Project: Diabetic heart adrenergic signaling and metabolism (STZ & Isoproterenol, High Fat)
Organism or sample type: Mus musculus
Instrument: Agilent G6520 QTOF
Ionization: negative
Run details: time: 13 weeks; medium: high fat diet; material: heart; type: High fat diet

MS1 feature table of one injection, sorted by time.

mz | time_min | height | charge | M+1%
167.099 | 3.74 | 8.9e2 | - | -
387.189 | 3.75 | 3.3e3 | - | -
511.305 | 3.75 | 3.2e3 | 1 | 40
653.428 | 3.75 | 1.8e3 | 1 | 51
824.519 | 3.75 | 1.5e3 | - | -
679.443 | 3.75 | 1.3e3 | - | -
836.505 | 3.75 | 1.1e3 | 1 | 50
120.031 | 3.75 | 8.5e2 | - | -
319.248 | 3.77 | 3.4e3 | - | -
389.210 | 3.77 | 1.6e3 | - | -
655.444 | 3.77 | 1.4e3 | - | -
249.170 | 3.77 | 1.2e3 | - | -
870.507 | 3.77 | 1.2e3 | - | -
157.111 | 3.77 | 9.6e2 | - | -
657.457 | 3.77 | 9.2e2 | - | -
170.069 | 3.77 | 8.5e2 | - | -
317.226 | 3.79 | 3.2e3 | - | -
387.194 | 3.79 | 2.7e3 | - | -
299.241 | 3.79 | 1.2e3 | - | -
546.299 | 3.79 | 8.5e2 | - | -
361.287 | 3.80 | 2.0e3 | - | -
295.121 | 3.80 | 1.4e3 | - | -
848.566 | 3.80 | 1.3e3 | - | -
391.259 | 3.80 | 1.1e3 | - | -
635.473 | 3.80 | 1.0e3 | - | -
177.153 | 3.82 | 2.5e3 | - | -
260.232 | 3.82 | 1.6e3 | - | -
772.494 | 3.82 | 1.4e3 | - | -
278.043 | 3.82 | 1.2e3 | - | -
658.537 | 3.82 | 1.2e3 | - | -
832.470 | 3.82 | 9.4e2 | - | -
231.199 | 3.84 | 2.5e3 | - | -
1137.787 | 3.84 | 2.2e3 | - | -
869.504 | 3.84 | 2.1e3 | - | -
629.430 | 3.84 | 2.0e3 | 1 | 60
633.458 | 3.84 | 1.6e3 | - | -
311.145 | 3.84 | 1.3e3 | - | -
850.533 | 3.84 | 1.2e3 | - | -
1106.740 | 3.84 | 1.1e3 | 1 | 68
397.138 | 3.84 | 9.7e2 | - | -
